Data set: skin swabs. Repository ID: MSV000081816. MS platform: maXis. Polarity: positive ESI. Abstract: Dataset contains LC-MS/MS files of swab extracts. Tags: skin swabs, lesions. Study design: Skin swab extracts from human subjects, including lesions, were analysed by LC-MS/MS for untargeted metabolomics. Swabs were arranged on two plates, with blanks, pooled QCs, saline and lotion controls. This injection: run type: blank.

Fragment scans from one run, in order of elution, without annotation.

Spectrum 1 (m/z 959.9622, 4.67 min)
> 959.9612 <100>
> 957.9936 <41>
> 958.0425 <29>
> 362.1681 <25>
> 598.9658 <21>
> 637.9625 <19>
> 529.0200 <18>
> 804.8456 <18>
> 404.1621 <15>
> 498.7803 <13>
> 518.2857 <12>
> 700.7721 <11>
> 206.9082 <7>
> 489.7187 <5>

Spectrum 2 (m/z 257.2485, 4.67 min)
> 179.1343 <100>
> 197.8905 <59>
> 185.1498 <52>
> 201.1800 <14>

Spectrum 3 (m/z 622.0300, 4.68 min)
> 622.0310 <100>
> 540.0121 <13>
> 413.9787 <6>
> 331.9595 <5>
> 309.9452 <5>
> 300.8548 <4>
> 396.7751 <4>
> 291.9439 <4>
> 475.9975 <4>
> 269.9392 <4>
> 347.9636 <3>
> 329.9774 <3>
> 455.9766 <3>
> 305.8955 <3>

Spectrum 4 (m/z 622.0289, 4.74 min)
> 622.0289 <100>
> 540.0151 <11>
> 289.9417 <6>
> 393.9700 <5>
> 547.1451 <5>
> 290.9259 <4>
> 411.9784 <4>
> 415.9695 <4>
> 291.9399 <4>
> 558.0199 <4>
> 477.9958 <4>
> 329.9587 <4>
> 246.9207 <3>
> 397.0276 <3>

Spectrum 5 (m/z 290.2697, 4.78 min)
> 290.2725 <100>
> 242.2456 <26>
> 187.0281 <16>
> 210.9622 <14>
> 90.9795 <13>
> 268.8612 <11>
> 230.8812 <9>
> 274.0614 <9>

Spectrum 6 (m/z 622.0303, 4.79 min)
> 622.0317 <100>
> 540.0075 <11>
> 290.9217 <9>
> 351.9608 <7>
> 413.9869 <7>
> 311.9420 <6>
> 445.0804 <5>
> 269.9445 <5>
> 229.9256 <5>
> 353.2684 <5>
> 339.0070 <4>
> 613.0724 <4>
> 529.8980 <4>
> 232.9245 <4>

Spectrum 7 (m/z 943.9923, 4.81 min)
> 943.9884 <100>
> 115.0367 <7>
> 760.8541 <6>
> 286.1449 <5>
> 891.0483 <5>
> 312.7482 <5>
> 665.0583 <5>
> 363.0258 <5>
> 640.7006 <5>
> 775.9727 <5>
> 910.4866 <4>
> 228.1208 <4>
> 750.7513 <4>
> 529.8542 <4>

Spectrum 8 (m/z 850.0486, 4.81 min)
> 807.9978 <100>
> 850.0428 <31>
> 809.0150 <18>
> 563.9789 <11>
> 675.9745 <11>
> 746.9904 <10>
> 631.8773 <10>
> 784.8841 <9>
> 655.9876 <8>
> 677.9992 <8>
> 695.9736 <8>
> 228.1250 <8>
> 647.7768 <8>
> 228.9058 <8>

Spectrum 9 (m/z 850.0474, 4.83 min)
> 808.0021 <100>
> 850.0361 <56>
> 808.9953 <18>
> 267.0155 <9>
> 808.1553 <8>
> 675.9868 <8>
> 322.9330 <8>
> 328.9578 <8>
> 635.9774 <8>
> 655.0204 <7>
> 337.9493 <7>
> 563.9514 <7>
> 246.9254 <6>
> 501.0061 <6>

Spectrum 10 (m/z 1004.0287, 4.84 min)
> 943.9862 <100>
> 945.0758 <17>
> 262.0930 <14>
> 723.9744 <14>
> 579.1077 <12>
> 918.9200 <11>
> 700.7555 <11>
> 855.7435 <10>
> 945.9689 <10>
> 912.1943 <10>
> 604.9490 <10>
> 667.8716 <9>
> 310.7667 <9>
> 582.9661 <8>

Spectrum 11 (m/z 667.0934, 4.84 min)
> 622.0333 <100>
> 623.0087 <33>
> 383.0107 <30>
> 613.7212 <26>
> 328.9845 <25>
> 540.0016 <23>
> 325.0138 <22>
> 520.9959 <21>
> 621.9788 <20>
> 622.1083 <18>
> 525.8599 <17>
> 551.8045 <16>
> 646.7303 <16>
> 433.9654 <16>

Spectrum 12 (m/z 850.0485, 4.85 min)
> 807.9954 <100>
> 850.0487 <29>
> 809.0176 <10>
> 676.9808 <9>
> 299.9251 <9>
> 524.9573 <9>
> 412.9354 <6>
> 407.0229 <6>
> 645.1089 <6>
> 754.0009 <6>
> 454.9597 <6>
> 563.9728 <6>
> 677.9724 <6>
> 82.9412 <5>

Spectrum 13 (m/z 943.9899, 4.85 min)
> 943.9937 <100>
> 394.9886 <13>
> 218.9018 <12>
> 514.7908 <11>
> 738.0214 <8>
> 576.9516 <8>
> 168.8565 <8>
> 707.4911 <7>
> 468.6717 <6>
> 921.9971 <6>
> 837.9993 <4>
> 759.8480 <3>
> 923.0427 <2>

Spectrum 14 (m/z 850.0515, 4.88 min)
> 808.0040 <100>
> 850.0565 <27>
> 808.9923 <17>
> 809.0273 <11>
> 675.9774 <11>
> 349.9754 <10>
> 513.2466 <8>
> 523.9418 <8>
> 236.9640 <8>
> 695.9884 <8>
> 227.9225 <7>
> 228.1169 <7>
> 643.8834 <7>
> 676.9911 <6>

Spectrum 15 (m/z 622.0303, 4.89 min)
> 622.0290 <100>
> 539.9986 <11>
> 541.0086 <5>
> 477.9914 <5>
> 415.9707 <5>
> 309.9554 <4>
> 331.9548 <4>
> 332.9451 <4>
> 413.9713 <4>
> 475.9834 <3>
> 512.0559 <3>
> 393.9705 <3>
> 327.9662 <3>
> 493.9925 <3>

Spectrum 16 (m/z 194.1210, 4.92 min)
> 194.1189 <100>
> 194.2016 <11>

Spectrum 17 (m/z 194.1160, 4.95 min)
> 194.1178 <100>
> 92.9706 <20>
> 177.1706 <20>
> 136.0688 <17>

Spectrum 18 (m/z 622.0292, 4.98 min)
> 622.0305 <100>
> 248.9191 <12>
> 290.9259 <9>
> 361.8990 <7>
> 558.0355 <6>
> 540.0507 <6>
> 310.9885 <6>
> 329.9558 <6>
> 269.9550 <6>
> 154.9974 <5>
> 563.0328 <5>
> 232.9168 <5>
> 244.9254 <5>
> 306.9407 <5>

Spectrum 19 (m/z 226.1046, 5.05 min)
> 142.9717 <100>
> 112.9759 <14>

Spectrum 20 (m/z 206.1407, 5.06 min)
> 160.9888 <100>
> 186.9561 <87>
> 165.1120 <44>

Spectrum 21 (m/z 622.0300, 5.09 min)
> 622.0286 <100>
> 540.0034 <6>
> 457.9918 <6>
> 336.9432 <5>
> 455.9829 <5>
> 351.9636 <4>
> 349.9679 <4>
> 331.9580 <4>
> 475.9984 <4>
> 290.9273 <3>
> 269.9380 <3>
> 413.9740 <3>
> 477.9917 <3>
> 285.9541 <3>

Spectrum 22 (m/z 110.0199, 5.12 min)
> 110.0184 <100>
> 98.0140 <90>
> 87.0030 <67>

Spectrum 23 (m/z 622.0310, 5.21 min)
> 622.0273 <100>
> 455.9879 <10>
> 413.9653 <8>
> 288.9960 <7>
> 558.0230 <6>
> 267.9374 <5>
> 289.9470 <5>
> 539.9999 <5>
> 591.4251 <4>
> 274.9349 <4>
> 465.8813 <4>
> 475.9894 <4>
> 212.9157 <4>
> 291.9441 <4>

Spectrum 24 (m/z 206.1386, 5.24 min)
> 206.1414 <100>
> 188.9570 <26>
> 167.0322 <24>
> 170.1146 <24>
> 102.0589 <18>
> 188.1254 <15>
> 145.9239 <10>
> 80.9459 <4>

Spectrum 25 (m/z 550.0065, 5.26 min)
> 115.9603 <100>
> 537.0258 <25>
> 470.9969 <25>
> 364.8844 <22>
> 323.8017 <21>
> 302.0371 <20>
> 294.8043 <20>
> 393.9943 <19>
> 271.9448 <18>
> 364.0411 <18>
> 333.0482 <18>
> 267.2335 <15>
> 508.1951 <14>
> 527.0050 <12>

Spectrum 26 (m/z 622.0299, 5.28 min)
> 622.0307 <100>
> 540.0045 <11>
> 477.9871 <5>
> 310.9626 <5>
> 267.9570 <5>
> 558.0161 <5>
> 309.9605 <5>
> 391.9827 <4>
> 382.6858 <4>
> 287.9448 <4>
> 168.9705 <4>
> 250.9091 <4>
> 285.9539 <4>
> 398.9657 <4>

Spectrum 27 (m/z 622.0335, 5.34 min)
> 622.0250 <100>
> 393.9692 <13>
> 161.9486 <9>
> 311.9470 <8>
> 475.9879 <7>
> 248.9805 <7>
> 331.9527 <7>
> 290.0102 <6>
> 225.9376 <5>
> 325.0198 <5>
> 228.9101 <4>
> 351.9530 <4>
> 247.9276 <4>
> 348.9401 <4>

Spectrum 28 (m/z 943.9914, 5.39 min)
> 943.9980 <100>
> 294.8169 <14>
> 228.1186 <10>
> 941.1465 <9>
> 232.0762 <9>
> 486.9366 <9>
> 868.0048 <9>
> 249.8560 <8>
> 720.4916 <8>
> 512.0541 <7>
> 807.9971 <7>
> 666.9252 <6>
> 849.5596 <5>
> 432.8917 <4>

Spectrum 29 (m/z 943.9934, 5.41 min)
> 943.9948 <100>
> 586.4807 <18>
> 248.9700 <10>
> 611.8848 <8>
> 777.9022 <8>
> 870.7156 <8>
> 758.6572 <7>
> 588.9556 <7>
> 865.9352 <7>
> 266.9732 <7>
> 732.4193 <6>
> 942.0125 <6>
> 252.8416 <6>
> 848.7152 <6>

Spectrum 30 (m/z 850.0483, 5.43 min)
> 807.9932 <100>
> 850.0474 <46>
> 675.9817 <31>
> 808.9949 <25>
> 583.9645 <18>
> 690.6772 <12>
> 595.6349 <11>
> 742.7972 <11>
> 790.9268 <10>
> 809.0442 <10>
> 254.9684 <10>
> 454.0544 <9>
> 451.9668 <9>
> 627.5610 <9>

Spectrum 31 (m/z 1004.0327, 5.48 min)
> 943.9892 <100>
> 154.8872 <25>
> 945.0018 <25>
> 945.9806 <25>
> 943.9347 <23>
> 82.9462 <20>
> 681.6061 <18>
> 817.8896 <18>
> 203.0664 <17>
> 914.6835 <17>
> 410.8172 <16>
> 799.8854 <16>
> 218.0479 <15>
> 250.8061 <13>

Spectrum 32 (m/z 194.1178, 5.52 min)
> 194.1179 <100>
> 172.9731 <5>

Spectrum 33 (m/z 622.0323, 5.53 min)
> 622.0330 <100>
> 540.0240 <12>
> 269.9408 <7>
> 477.9993 <7>
> 227.9269 <6>
> 455.9962 <6>
> 539.9022 <5>
> 286.9560 <5>
> 248.9756 <4>
> 295.0369 <4>
> 331.9607 <4>
> 336.9589 <3>
> 352.0087 <3>
> 458.0151 <3>

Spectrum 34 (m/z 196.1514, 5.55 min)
> 196.1533 <100>
> 173.1383 <38>
> 155.1234 <29>
> 137.9693 <20>
> 184.9870 <17>
> 113.9414 <17>
> 87.0610 <16>
> 177.0630 <16>
> 150.0606 <16>
> 136.0844 <14>
> 165.0646 <14>
> 172.9757 <11>
> 109.0997 <3>

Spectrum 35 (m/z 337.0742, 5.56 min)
> 302.9086 <100>
> 217.9927 <63>
> 262.2226 <50>

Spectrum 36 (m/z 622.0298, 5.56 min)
> 622.0314 <100>
> 540.0038 <10>
> 558.0191 <8>
> 455.9753 <4>
> 339.0720 <3>
> 287.9505 <3>
> 370.9458 <3>
> 169.9571 <3>
> 250.9459 <3>
> 391.9883 <3>
> 232.9228 <3>
> 389.0021 <3>
> 243.9324 <3>
> 271.9300 <2>

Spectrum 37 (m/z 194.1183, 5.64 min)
> 194.1191 <100>
> 135.0436 <37>
> 167.0742 <29>
> 80.9454 <15>
> 176.9711 <14>
> 129.0849 <14>
> 151.0814 <13>
> 173.1387 <12>
> 135.0915 <10>

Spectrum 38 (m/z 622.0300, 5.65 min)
> 622.0289 <100>
> 540.0061 <10>
> 229.9206 <7>
> 331.9503 <7>
> 558.0260 <5>
> 393.9753 <4>
> 476.0095 <4>
> 456.0039 <4>
> 248.9205 <4>
> 329.9586 <4>
> 349.9729 <4>
> 415.9691 <3>
> 265.9496 <3>
> 581.1899 <3>

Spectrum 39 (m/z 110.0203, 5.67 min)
> 110.0213 <100>
> 99.0147 <89>
> 98.0161 <41>
> 100.0893 <22>

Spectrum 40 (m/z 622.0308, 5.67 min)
> 622.0287 <100>
> 540.0052 <11>
> 475.9903 <8>
> 331.9675 <8>
> 393.9647 <8>
> 287.2088 <8>
> 229.9238 <6>
> 558.0068 <6>
> 327.9770 <5>
> 391.9823 <5>
> 186.0101 <5>
> 225.9148 <5>
> 413.9867 <5>
> 349.9613 <5>

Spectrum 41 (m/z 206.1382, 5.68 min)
> 206.1392 <100>
> 205.1157 <51>

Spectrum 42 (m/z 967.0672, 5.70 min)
> 922.0126 <100>
> 923.0185 <32>
> 565.9616 <11>
> 228.1172 <7>
> 565.0059 <6>
> 922.4581 <5>
> 185.0789 <5>
> 677.9781 <4>
> 931.0432 <4>
> 922.8016 <4>
> 789.9795 <4>
> 841.2043 <4>
> 250.9149 <4>
> 790.3210 <4>

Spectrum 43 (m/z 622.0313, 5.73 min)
> 622.0308 <100>
> 540.0152 <15>
> 227.9235 <13>
> 309.9554 <8>
> 455.9845 <8>
> 214.9415 <6>
> 331.9551 <6>
> 265.9437 <5>
> 247.9218 <5>
> 353.9741 <5>
> 497.0366 <5>
> 222.9631 <4>
> 267.9409 <4>
> 250.9082 <4>

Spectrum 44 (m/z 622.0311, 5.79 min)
> 622.0314 <100>
> 540.0031 <15>
> 391.9716 <6>
> 269.9327 <5>
> 106.9673 <5>
> 561.0447 <5>
> 559.6525 <4>
> 415.9608 <4>
> 249.9254 <4>
> 457.9927 <4>
> 476.9883 <4>
> 332.9297 <4>
> 373.9700 <4>
> 265.9450 <3>

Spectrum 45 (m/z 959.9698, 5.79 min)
> 959.9687 <100>
> 601.9436 <25>
> 727.2403 <20>
> 332.9491 <18>
> 594.2263 <18>
> 957.9982 <17>
> 149.9666 <16>
> 566.6351 <16>
> 694.7948 <16>
> 496.9198 <14>
> 923.0012 <14>
> 862.0099 <13>
> 756.1085 <13>
> 402.8729 <12>

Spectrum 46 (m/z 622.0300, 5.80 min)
> 622.0319 <100>
> 540.0091 <11>
> 393.9655 <7>
> 289.9432 <6>
> 310.9261 <5>
> 250.9078 <5>
> 288.9474 <5>
> 265.9488 <5>
> 210.9080 <5>
> 291.9352 <5>
> 541.0073 <5>
> 435.9866 <5>
> 241.0922 <5>
> 232.9252 <5>

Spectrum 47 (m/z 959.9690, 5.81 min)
> 959.9748 <100>
> 244.0903 <22>
> 229.1240 <21>
> 820.5270 <20>
> 224.1061 <19>
> 899.9827 <19>
> 408.9478 <15>
> 647.0702 <15>
> 887.7650 <14>
> 816.9515 <13>
> 553.6989 <13>
> 916.2590 <12>
> 906.0314 <12>
> 653.2005 <11>

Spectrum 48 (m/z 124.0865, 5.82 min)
> 124.0855 <100>
> 113.9674 <22>
> 81.0718 <5>

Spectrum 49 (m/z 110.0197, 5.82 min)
> 89.9376 <100>
> 87.0013 <35>
> 90.9568 <35>
> 110.0170 <35>
> 88.0513 <19>

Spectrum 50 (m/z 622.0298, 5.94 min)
> 622.0281 <100>
> 540.0010 <13>
> 290.9092 <6>
> 558.0095 <6>
> 331.9576 <6>
> 245.9431 <6>
> 414.9574 <5>
> 395.9628 <5>
> 230.9294 <4>
> 559.7878 <4>
> 285.9491 <4>
> 248.9751 <4>
> 552.8084 <4>
> 290.9302 <4>

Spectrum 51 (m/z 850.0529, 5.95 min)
> 808.0058 <100>
> 850.0470 <37>
> 655.9802 <20>
> 675.9729 <11>
> 808.9953 <11>
> 678.9974 <8>
> 471.9626 <8>
> 583.9727 <7>
> 564.7831 <7>
> 676.0117 <7>
> 807.8132 <6>
> 432.8065 <6>
> 541.9922 <6>
> 312.7532 <6>

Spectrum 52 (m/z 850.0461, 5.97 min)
> 808.0069 <100>
> 850.0411 <54>
> 675.9799 <23>
> 299.9290 <17>
> 808.9984 <17>
> 809.1050 <14>
> 543.9736 <12>
> 614.5062 <11>
> 229.1220 <11>
> 524.9427 <10>
> 131.1643 <9>
> 227.9244 <9>
> 544.1439 <9>
> 788.8069 <8>

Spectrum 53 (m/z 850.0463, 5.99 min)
> 808.0044 <100>
> 850.0422 <31>
> 695.9797 <17>
> 809.0104 <15>
> 359.9399 <13>
> 563.9691 <13>
> 299.9263 <12>
> 600.5684 <11>
> 241.9709 <11>
> 499.0489 <10>
> 675.9674 <10>
> 258.9693 <10>
> 810.0004 <10>
> 541.9460 <10>

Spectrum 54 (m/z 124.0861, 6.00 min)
> 124.0881 <100>
> 117.9602 <19>
> 115.9643 <16>

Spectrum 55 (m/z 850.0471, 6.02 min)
> 807.9977 <100>
> 850.0471 <79>
> 809.0040 <25>
> 431.9492 <13>
> 675.9844 <12>
> 236.9625 <9>
> 716.2338 <9>
> 424.6777 <8>
> 194.0089 <7>
> 695.9928 <7>
> 583.9718 <7>
> 810.0025 <7>
> 335.8749 <7>
> 451.9622 <7>

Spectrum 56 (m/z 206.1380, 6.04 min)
> 206.1387 <100>
> 206.0806 <35>
> 206.1082 <25>
> 205.0053 <4>

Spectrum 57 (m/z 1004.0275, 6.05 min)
> 943.9889 <100>
> 944.9890 <20>
> 818.5618 <17>
> 392.3000 <16>
> 481.8141 <16>
> 269.8431 <13>
> 556.5632 <12>
> 796.7947 <12>
> 985.0186 <12>
> 941.1539 <11>
> 906.7322 <11>
> 949.5372 <11>
> 903.0737 <10>
> 922.9050 <9>

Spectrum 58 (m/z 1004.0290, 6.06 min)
> 943.9962 <100>
> 944.9891 <42>
> 225.0350 <21>
> 171.1438 <20>
> 891.6253 <18>
> 958.8970 <17>
> 970.1738 <17>
> 381.0447 <16>
> 892.7235 <15>
> 703.0961 <15>
> 798.3098 <15>
> 288.9495 <13>
> 393.7382 <12>
> 677.9923 <11>

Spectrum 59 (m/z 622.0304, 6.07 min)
> 622.0316 <100>
> 289.9441 <11>
> 309.9489 <11>
> 331.9578 <10>
> 247.9346 <7>
> 270.9266 <6>
> 287.9435 <6>
> 245.9377 <5>
> 475.9897 <5>
> 564.0175 <5>
> 352.9516 <5>
> 415.9756 <5>
> 455.9863 <4>
> 330.9813 <4>

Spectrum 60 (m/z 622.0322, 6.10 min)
> 622.0337 <100>
> 540.0142 <13>
> 349.9736 <13>
> 270.9596 <8>
> 340.0551 <8>
> 382.8860 <8>
> 331.9559 <7>
> 228.9123 <7>
> 270.9272 <7>
> 413.9745 <7>
> 496.9973 <7>
> 230.9263 <6>
> 581.1428 <6>
> 434.9499 <6>

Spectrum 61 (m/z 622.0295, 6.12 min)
> 622.0285 <100>
> 393.9726 <11>
> 541.0267 <9>
> 331.9377 <8>
> 351.9640 <7>
> 595.0010 <6>
> 312.9459 <5>
> 455.9813 <5>
> 540.0114 <5>
> 558.0131 <5>
> 227.9261 <5>
> 437.0289 <4>
> 433.9760 <4>
> 394.9643 <4>

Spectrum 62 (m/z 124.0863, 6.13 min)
> 124.0878 <100>
> 107.1114 <2>

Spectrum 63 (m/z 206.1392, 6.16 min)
> 206.1424 <100>
> 188.1286 <12>
> 175.1183 <7>

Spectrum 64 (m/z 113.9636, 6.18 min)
> 113.9660 <100>
> 90.9469 <50>
> 74.9312 <49>

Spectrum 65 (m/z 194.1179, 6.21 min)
> 194.1150 <100>
> 151.9394 <18>
> 152.0812 <14>

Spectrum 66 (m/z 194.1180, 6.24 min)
> 194.1195 <100>
> 154.9675 <17>
> 176.9480 <16>
> 83.0177 <11>
> 135.0461 <11>

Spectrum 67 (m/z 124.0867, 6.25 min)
> 124.0868 <100>
> 123.0508 <16>
> 123.0899 <14>
> 124.0375 <12>

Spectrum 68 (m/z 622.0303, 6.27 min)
> 622.0292 <100>
> 331.9559 <12>
> 227.9245 <8>
> 540.0092 <7>
> 558.0079 <7>
> 477.9923 <7>
> 318.0418 <6>
> 393.9807 <4>
> 351.9659 <4>
> 287.9544 <4>
> 230.9664 <4>
> 289.0547 <4>
> 274.9281 <3>
> 413.9625 <3>

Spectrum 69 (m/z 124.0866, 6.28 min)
> 124.0861 <100>
> 123.0425 <18>
> 124.0347 <8>

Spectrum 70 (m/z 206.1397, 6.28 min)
> 165.1201 <100>

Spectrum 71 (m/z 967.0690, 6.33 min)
> 922.0059 <100>
> 923.0148 <37>
> 677.9785 <22>
> 222.0555 <15>
> 789.9932 <13>
> 960.8951 <12>
> 228.1287 <11>
> 711.0381 <11>
> 565.9079 <10>
> 924.0275 <10>
> 922.2634 <10>
> 791.0461 <9>
> 565.9813 <9>
> 592.8469 <8>

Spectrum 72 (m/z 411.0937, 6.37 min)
> 411.0975 <100>
> 361.1985 <10>
> 282.7830 <7>
> 196.8629 <7>
> 320.9344 <6>
> 246.8657 <5>
> 207.0518 <5>
> 327.2266 <5>

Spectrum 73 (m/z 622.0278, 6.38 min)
> 622.0323 <100>
> 540.0229 <11>
> 455.9777 <10>
> 287.9418 <8>
> 269.9321 <8>
> 265.9510 <6>
> 376.9076 <6>
> 228.9057 <5>
> 246.9158 <5>
> 343.8815 <4>
> 478.0063 <4>
> 290.9261 <4>
> 354.7155 <4>
> 292.9184 <4>

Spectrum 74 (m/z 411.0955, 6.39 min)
> 411.0915 <100>
> 205.1811 <8>
> 123.0424 <8>
> 234.0165 <8>
> 82.0261 <7>
> 225.0595 <6>
> 223.8761 <6>
> 351.2102 <6>
> 210.8181 <6>
> 355.8225 <6>
> 158.0196 <5>
> 231.9113 <5>
> 312.8864 <4>
> 314.0324 <4>

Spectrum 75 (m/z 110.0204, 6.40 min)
> 110.0203 <100>
> 99.0121 <37>

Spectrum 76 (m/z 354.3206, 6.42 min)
> 331.3008 <100>
> 354.3204 <70>
> 313.2974 <55>
> 332.2990 <28>
> 240.0334 <28>
> 314.2939 <26>
> 181.1958 <22>
> 158.9659 <21>
> 228.1129 <12>
> 113.9538 <6>

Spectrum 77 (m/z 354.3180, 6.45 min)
> 354.3175 <100>
> 331.3098 <40>
> 147.0872 <29>
> 267.1591 <23>
> 226.1297 <22>
> 332.3081 <21>
> 154.1057 <19>
> 352.3718 <19>
> 313.2939 <18>
> 75.0199 <14>
> 113.0754 <13>
> 117.0930 <13>
> 294.0175 <13>
> 227.0542 <13>

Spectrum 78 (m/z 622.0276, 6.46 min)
> 622.0317 <100>
> 267.9387 <12>
> 540.0017 <10>
> 475.9930 <8>
> 392.0034 <8>
> 232.9224 <7>
> 331.9641 <7>
> 559.9074 <6>
> 227.9243 <6>
> 270.9237 <6>
> 446.1223 <6>
> 304.0614 <5>
> 429.9995 <5>
> 477.9736 <5>

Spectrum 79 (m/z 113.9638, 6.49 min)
> 113.9634 <100>
> 90.3016 <6>

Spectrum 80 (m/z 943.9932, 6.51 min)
> 943.9832 <100>
> 869.7205 <13>
> 413.7481 <12>
> 201.0207 <10>
> 938.9377 <9>
> 643.0665 <9>
> 836.8849 <8>
> 896.0592 <7>
> 232.9729 <6>
> 738.7262 <6>
> 829.7053 <5>
> 819.8690 <4>
> 544.5779 <4>
> 704.7508 <4>

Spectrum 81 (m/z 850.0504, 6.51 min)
> 807.9946 <100>
> 808.9946 <17>
> 675.9995 <14>
> 501.9340 <12>
> 248.9328 <11>
> 695.9822 <10>
> 211.9500 <9>
> 257.9395 <9>
> 288.9702 <9>
> 431.9559 <9>
> 233.9732 <9>
> 719.9252 <7>
> 669.2734 <7>
> 552.2632 <7>

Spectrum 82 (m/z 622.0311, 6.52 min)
> 622.0272 <100>
> 455.9921 <15>
> 292.9303 <11>
> 274.9335 <8>
> 558.0102 <6>
> 477.9837 <6>
> 352.9194 <5>
> 270.9312 <5>
> 247.9000 <4>
> 475.9874 <4>
> 289.9196 <4>
> 577.5719 <4>
> 227.9287 <4>
> 602.4543 <4>

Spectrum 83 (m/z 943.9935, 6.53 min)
> 943.9967 <100>
> 745.6442 <24>
> 364.9955 <24>
> 741.1541 <22>
> 520.9828 <21>
> 526.6968 <19>
> 228.1138 <18>
> 706.8906 <17>
> 729.4700 <17>
> 521.0801 <15>
> 740.9670 <14>
> 940.5120 <14>
> 676.3932 <12>
> 594.2252 <9>

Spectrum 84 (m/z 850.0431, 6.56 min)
> 807.9945 <100>
> 850.0466 <41>
> 809.0074 <29>
> 267.9969 <13>
> 283.9563 <12>
> 563.9691 <11>
> 574.8340 <11>
> 813.3105 <10>
> 699.6744 <10>
> 246.9185 <9>
> 675.9852 <9>
> 380.7120 <8>
> 693.5436 <8>
> 299.9338 <8>

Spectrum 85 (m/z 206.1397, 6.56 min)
> 102.0911 <100>
> 188.0802 <80>
> 165.0995 <70>
> 165.9317 <63>

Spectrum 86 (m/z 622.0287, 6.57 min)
> 622.0269 <100>
> 331.9523 <13>
> 558.0191 <12>
> 413.9730 <6>
> 395.9978 <5>
> 89.0585 <5>
> 476.0292 <5>
> 227.9360 <5>
> 352.9476 <5>
> 267.9448 <5>
> 171.9487 <5>
> 289.9390 <5>
> 399.8416 <4>
> 414.9572 <4>

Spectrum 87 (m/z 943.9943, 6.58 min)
> 943.9901 <100>
> 691.9316 <16>
> 801.5396 <15>
> 653.0187 <12>
> 705.5522 <12>
> 710.9086 <12>
> 941.8818 <12>
> 574.7751 <9>
> 710.9795 <9>
> 880.9119 <8>
> 824.4362 <8>
> 893.0571 <7>

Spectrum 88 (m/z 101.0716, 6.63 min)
> 101.0703 <100>
> 98.5426 <6>

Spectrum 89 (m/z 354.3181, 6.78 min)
> 331.3018 <100>
> 354.3150 <90>
> 313.2895 <22>
> 147.0848 <20>
> 184.0911 <15>
> 121.0665 <15>
> 135.0806 <13>
> 99.0625 <13>
> 352.1613 <12>
> 331.2279 <12>
> 226.1116 <12>
> 158.9642 <11>
> 168.1899 <11>
> 228.1160 <11>

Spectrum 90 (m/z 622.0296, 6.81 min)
> 622.0239 <100>
> 540.0071 <16>
> 205.9855 <8>
> 558.0103 <7>
> 334.9409 <7>
> 305.9651 <7>
> 248.9801 <6>
> 269.9348 <6>
> 290.8644 <6>
> 245.9382 <6>
> 369.9715 <6>
> 541.0224 <6>
> 393.9746 <5>
> 408.3119 <5>

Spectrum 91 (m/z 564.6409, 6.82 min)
> 564.6466 <100>
> 530.0176 <14>
> 327.1011 <8>
> 502.0281 <7>
> 307.1813 <7>
> 365.7377 <7>
> 449.0902 <5>
